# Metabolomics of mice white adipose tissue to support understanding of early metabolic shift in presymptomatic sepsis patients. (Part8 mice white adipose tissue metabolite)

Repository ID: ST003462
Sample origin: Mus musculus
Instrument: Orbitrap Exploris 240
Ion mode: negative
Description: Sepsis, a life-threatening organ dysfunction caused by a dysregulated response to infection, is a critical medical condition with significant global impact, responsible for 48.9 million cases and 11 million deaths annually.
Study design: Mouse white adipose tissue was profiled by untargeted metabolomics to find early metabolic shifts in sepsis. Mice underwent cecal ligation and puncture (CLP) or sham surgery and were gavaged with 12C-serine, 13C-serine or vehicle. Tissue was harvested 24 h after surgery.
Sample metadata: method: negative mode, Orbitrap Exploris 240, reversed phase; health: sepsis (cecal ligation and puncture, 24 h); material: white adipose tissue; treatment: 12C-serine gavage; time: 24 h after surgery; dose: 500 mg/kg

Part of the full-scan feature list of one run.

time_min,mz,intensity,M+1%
4.61,279.039,4.7e5,-
4.61,289.068,2.5e5,-
4.61,306.058,2.2e5,-
4.61,281.036,1.4e5,-
4.74,132.868,4.8e5,-
4.74,134.865,3.8e5,-
4.74,155.874,3.0e5,-
4.74,136.863,1.4e5,-
4.82,337.044,4.2e5,-
4.90,205.840,5.5e5,-
4.90,238.875,1.4e5,-
4.91,100.934,2.2e5,-
4.91,129.867,1.7e5,-
4.97,125.873,1.4e6,-
5.03,116.929,1.7e5,-
5.06,267.074,3.1e6,11
5.06,381.066,6.5e5,-
5.06,391.938,5.1e5,14
5.06,411.996,4.0e5,-
5.06,401.967,3.2e5,19
5.06,413.004,2.1e5,-
5.07,68.996,6.6e5,-
5.07,360.071,2.0e5,-
5.16,68.996,5.0e5,-
5.19,215.869,1.7e6,2
5.19,127.870,9.9e5,-
5.19,207.837,6.1e5,-
5.19,235.082,5.2e5,-
5.19,100.934,3.6e5,-
5.19,129.936,2.6e5,-
5.19,161.850,2.4e5,-
5.20,205.840,5.8e5,-
5.20,209.834,1.9e5,-
5.21,219.845,2.8e5,-
5.25,221.842,1.8e5,-
5.28,163.847,2.3e5,-
5.32,125.873,1.5e6,-
5.32,129.867,1.5e5,-
5.34,283.069,1.8e5,-
5.42,336.859,3.6e5,-
5.43,180.900,3.2e5,-
5.43,136.910,2.8e5,-
5.43,326.830,2.2e5,12
5.43,187.861,1.6e5,-
5.45,229.874,2.9e5,-
5.45,239.903,1.8e5,-
5.48,221.947,4.2e5,-
5.48,211.918,3.2e5,-
5.48,167.928,1.8e5,-
5.48,201.889,1.4e5,-
5.49,177.957,2.0e5,-
5.51,317.044,2.9e6,-
5.51,363.050,3.6e5,13
5.51,559.164,2.6e5,-
5.51,263.026,2.5e5,-
5.52,444.168,7.8e6,32
5.52,490.174,4.9e6,22
5.52,617.298,3.8e6,31
5.52,172.122,3.7e6,9
5.52,231.932,2.7e6,-
5.52,187.942,2.2e6,-
5.52,68.996,1.7e6,-
5.52,571.292,1.3e6,35
5.52,461.220,1.1e6,19
5.52,434.140,9.5e5,-
5.52,435.147,9.0e5,-
5.52,273.055,7.7e5,-
5.52,475.983,7.2e5,28
5.52,400.178,6.9e5,-
5.52,607.269,6.0e5,-
5.52,202.079,5.8e5,14
5.52,359.055,5.3e5,-
5.52,442.173,4.6e5,29
5.52,685.285,4.1e5,32
5.52,513.163,3.9e5,27
5.52,437.143,3.3e5,-
5.52,232.931,3.1e5,13
5.52,326.060,2.9e5,19
5.52,488.178,2.8e5,-
5.52,447.177,2.6e5,-
5.52,603.107,2.2e5,-
5.52,480.145,2.1e5,-
5.52,188.941,2.1e5,12
5.52,154.089,2.0e5,-
5.52,634.288,1.9e5,-
5.53,318.052,1.7e6,12
5.53,308.024,1.4e6,13
5.53,297.995,9.5e5,11
5.53,616.291,6.5e5,-
5.53,489.167,5.2e5,-
5.53,241.083,4.6e5,-
5.53,355.076,4.0e5,-
5.53,277.060,3.8e5,-
5.53,287.089,3.3e5,-
5.53,436.136,2.7e5,-
5.53,570.285,2.1e5,-
5.53,171.116,2.0e5,-
5.53,321.001,2.0e5,-
5.53,386.040,1.7e5,-
5.53,331.030,1.4e5,-
5.54,558.161,9.9e5,-
5.54,443.162,8.8e5,-
5.54,512.156,4.3e5,-
5.54,296.987,2.2e5,-
5.54,316.038,1.9e5,-
5.54,315.049,1.9e5,-
5.54,463.982,1.5e5,22
5.54,457.146,1.5e5,-
5.54,376.011,1.4e5,-
5.55,145.931,1.7e6,-
5.55,307.016,6.6e5,-
5.55,125.873,4.8e5,-
5.55,309.013,1.5e5,-
5.55,330.022,1.4e5,-
5.56,162.839,6.1e5,-
5.56,160.842,5.4e5,-
5.56,126.881,3.8e5,-
5.56,128.878,2.4e5,-
5.56,164.836,1.9e5,-
5.61,207.931,3.1e5,-
5.61,197.902,2.7e5,-
5.70,221.842,1.8e5,-
5.72,219.845,2.8e5,-
5.76,239.903,1.8e5,-
5.80,218.103,5.8e5,-
5.80,102.949,3.5e5,-
5.80,306.992,2.2e5,-
5.80,271.015,1.5e5,-
5.83,225.897,1.9e6,-
5.92,102.949,3.5e5,-
5.96,172.991,2.3e6,7
6.08,227.894,6.3e5,-
6.08,219.863,1.9e5,-
6.10,229.874,3.1e5,-
6.11,212.002,2.1e5,-
6.17,68.996,7.5e5,-
6.19,157.872,2.1e5,-
6.20,189.858,1.7e5,-
6.22,68.996,8.1e5,-
6.22,170.833,1.8e5,-
6.24,172.868,2.5e5,-
6.27,100.934,6.6e5,-
6.27,205.840,6.4e5,-
6.27,163.847,2.7e5,-
6.31,217.866,1.1e6,-
6.31,207.837,6.8e5,-
6.31,161.850,2.4e5,-
6.41,129.867,1.7e5,-
6.54,230.997,4.3e5,-
6.59,68.996,8.3e5,-
6.60,187.007,3.7e5,-
6.61,215.869,1.8e6,-
6.61,135.902,1.7e6,3
6.61,125.873,1.7e6,2
6.61,100.934,8.3e5,-
6.61,209.834,2.3e5,-
6.61,173.926,2.0e5,-
6.61,119.908,1.7e5,-
6.61,228.846,1.5e5,-
6.67,153.900,1.5e5,-
6.68,68.996,8.7e5,-
6.69,170.871,3.7e5,-
6.70,187.861,2.2e5,-
6.71,183.848,3.3e5,-
6.71,155.874,3.2e5,-
6.71,185.845,2.2e5,-
6.72,193.877,2.4e5,-
6.72,149.887,2.0e5,-
6.77,148.879,2.2e5,-
6.77,238.875,2.0e5,-
6.77,203.886,1.7e5,-
6.77,157.899,1.5e5,-
6.78,201.889,2.6e5,-
6.81,68.996,9.4e5,-
6.82,233.861,1.4e5,-
6.85,186.113,4.2e5,-
6.87,197.890,1.7e5,-
6.91,131.071,1.9e5,-
6.91,248.887,1.5e5,-
6.98,68.996,1.1e6,-
6.99,243.890,1.9e5,-
7.01,100.934,5.5e5,-
7.02,173.082,3.1e5,-
7.02,244.985,2.3e5,-
7.08,68.996,1.0e6,-
7.12,100.934,4.2e5,-
7.17,224.895,1.9e5,-
7.18,234.924,1.6e5,-
7.19,239.093,1.8e5,-
7.25,298.943,1.0e7,4
7.25,68.996,1.2e6,-
7.25,138.020,1.1e6,6
7.25,183.005,1.5e5,-
7.26,211.098,2.3e5,12
7.26,185.082,1.6e5,-
7.27,100.934,8.1e5,-
7.28,309.963,2.7e5,13
7.28,299.934,1.7e5,-
7.29,187.098,4.3e6,9
7.29,223.028,1.6e5,-
7.33,171.103,7.9e5,9
7.33,348.051,1.7e5,-
7.37,100.934,4.9e5,-
7.37,214.145,2.1e5,-
7.39,412.207,1.4e6,19
7.39,361.209,9.9e5,14
7.39,344.219,6.2e5,18
7.39,334.190,4.1e5,19
7.39,298.214,3.6e5,14
7.39,253.192,2.4e5,-
7.40,236.096,2.5e5,-
7.41,68.996,1.3e6,-
7.41,287.198,1.5e5,-
7.45,100.934,1.1e6,-
7.45,309.101,2.5e5,-
7.46,68.996,1.4e6,-
7.50,165.979,1.5e5,-
7.51,201.113,2.7e5,-
7.52,100.934,1.1e6,-
7.53,435.958,1.5e5,-
7.57,228.160,1.7e5,-
7.58,100.934,7.1e5,-
7.59,134.988,2.0e5,-
7.60,250.976,3.1e5,-
7.64,309.101,1.9e5,-
7.68,100.934,1.5e6,-
7.69,215.129,2.3e5,-
7.73,242.176,1.4e6,13
7.73,387.099,2.1e5,-
7.74,68.996,1.4e6,-
7.74,413.975,3.3e5,25
7.74,281.027,1.6e5,-
7.78,540.822,2.4e5,-
7.83,383.982,4.5e6,23
7.83,373.953,1.7e6,19
7.83,396.960,3.5e5,-
7.83,381.987,2.5e5,-
7.83,451.970,1.7e5,-
7.85,100.934,1.6e6,-
7.87,476.776,2.1e5,18
7.87,474.835,1.6e5,-
7.89,258.916,4.2e5,-
7.92,488.238,2.5e5,25
7.93,472.834,5.7e5,-
7.93,394.889,4.7e5,-
7.94,618.764,2.4e5,-
7.97,293.176,6.8e5,17
7.97,428.070,2.1e5,-
7.97,438.099,1.7e5,-
7.99,338.859,2.8e5,9
8.02,207.139,9.9e5,13
8.02,239.129,3.1e5,-
8.04,68.996,1.2e6,-
8.04,331.249,2.7e5,-
8.06,243.160,1.5e5,-
8.11,390.044,3.7e5,23
8.11,380.015,3.6e5,-
8.11,344.038,1.9e5,-
8.11,334.010,1.7e5,-
8.14,411.306,2.4e5,-
8.19,100.934,1.4e6,-
8.19,125.873,1.4e6,-
8.24,194.082,3.4e5,-
8.26,203.886,2.8e5,-
8.27,242.944,1.7e5,-
8.28,458.001,2.1e6,32
8.28,447.972,6.9e5,29
8.28,193.877,2.7e5,-
8.28,470.979,1.6e5,-
8.32,68.996,1.2e6,-
8.32,203.906,3.1e5,-
8.33,183.848,2.0e5,-
8.35,123.902,2.4e5,-
8.36,100.934,1.5e6,-
8.36,137.899,8.0e5,-
8.36,219.863,1.6e5,-
8.36,159.897,1.5e5,-
8.37,177.957,8.0e5,-
8.38,180.900,5.0e5,-
8.38,192.993,4.0e5,-
8.40,404.846,1.7e5,-
8.41,343.260,2.9e5,18
8.41,388.874,1.4e5,-
8.43,100.934,1.4e6,-
8.43,127.870,8.9e5,3
8.43,328.213,1.8e5,-
8.48,326.903,4.0e5,-
8.49,68.996,1.1e6,-
8.49,239.067,3.4e5,-
8.51,100.934,1.5e6,-
8.51,158.908,2.1e5,-
8.51,119.908,1.8e5,-
8.51,129.867,1.5e5,-
8.52,265.148,3.6e6,13
8.52,217.866,8.8e5,-
8.52,167.928,7.1e5,-
8.52,201.889,4.1e5,-
8.52,238.875,3.3e5,-
8.52,205.840,2.8e5,-
8.52,207.837,2.7e5,-
8.52,142.914,1.9e5,-
8.52,333.136,1.9e5,-
8.52,226.892,1.8e5,-
8.52,228.846,1.5e5,-
8.52,350.126,1.5e5,-
8.53,148.879,4.1e5,-
8.56,326.830,3.3e5,-
8.58,297.153,2.1e6,19
8.58,365.140,1.5e5,27
8.60,133.907,1.6e5,-
8.63,253.919,1.8e5,-
8.64,213.915,4.3e5,-
8.64,320.886,3.0e5,-
8.69,135.902,2.4e6,1
8.69,225.897,2.2e6,4
8.69,100.934,1.6e6,-
8.69,125.873,1.4e6,-
8.69,215.868,1.4e6,-
8.69,211.918,1.3e6,-
8.69,144.923,5.8e5,-
8.69,224.896,4.8e5,-
8.69,234.924,4.7e5,-
8.69,173.926,3.6e5,-
8.69,248.904,3.2e5,-
8.69,101.941,2.8e5,-
8.69,279.905,2.2e5,-
8.69,157.899,2.2e5,-
8.69,91.912,1.4e5,-
8.70,235.926,2.4e6,5
8.70,145.931,2.3e6,-
8.70,221.947,1.6e6,-
8.70,68.996,1.1e6,-
8.70,169.925,2.6e5,-
8.70,289.934,2.3e5,-
8.70,243.890,2.0e5,-
8.70,313.238,2.0e5,-
8.70,252.916,1.8e5,-
8.71,206.973,1.1e6,-
8.71,336.859,9.5e5,-
8.71,180.973,4.4e5,-
8.71,307.856,2.7e5,-
8.71,349.836,1.9e5,12
8.71,482.790,1.4e5,-
8.71,143.935,1.4e5,-
8.74,534.805,1.5e5,-
8.74,456.861,1.5e5,-
8.77,153.900,1.5e5,-
8.78,68.996,2.4e6,-
8.78,556.228,2.2e6,-
8.78,102.949,4.9e5,-
8.78,615.268,1.9e5,42
8.80,538.167,3.1e5,-
8.80,703.166,2.0e5,-
8.80,403.953,1.9e5,-
8.80,527.276,1.9e5,28
8.80,715.200,1.4e5,-
8.80,647.206,1.4e5,35
8.81,411.305,5.0e7,27
8.81,457.311,4.3e7,29
8.81,823.618,1.4e7,53
8.81,112.986,5.7e6,2
8.81,447.282,4.7e6,27
8.81,525.299,4.6e6,28
8.81,474.301,4.5e6,30
8.81,845.600,3.0e6,53
8.81,202.079,1.9e6,12
8.81,511.230,1.5e6,28
8.81,557.234,1.4e6,31
8.81,876.530,1.2e6,74
8.81,470.288,1.1e6,30
8.81,923.544,8.4e5,60
8.81,859.595,8.0e5,64
8.81,547.281,7.6e5,32
8.81,536.171,5.5e5,-
8.81,91.514,5.5e5,-
8.81,537.177,4.7e5,-
8.81,130.944,4.7e5,-
8.81,421.227,4.6e5,18
8.81,541.264,4.1e5,24
8.81,523.289,4.0e5,32
8.81,410.299,3.8e5,-
8.81,737.497,3.8e5,-
8.81,913.585,3.4e5,48
8.81,539.173,3.2e5,-
8.81,265.148,3.0e5,-
8.81,110.976,3.0e5,-
8.81,496.284,2.9e5,-
8.81,709.467,2.7e5,47
8.81,91.626,2.6e5,-
8.81,598.240,2.3e5,57
8.81,620.222,2.2e5,37
8.81,565.239,2.1e5,35
8.81,203.087,1.7e5,-
8.81,188.942,1.6e5,-
8.81,554.196,1.4e5,-
8.82,479.293,3.0e6,25
8.82,723.482,1.5e6,50
8.82,552.234,6.8e5,44
8.82,912.506,6.6e5,89
8.82,540.234,5.6e5,40
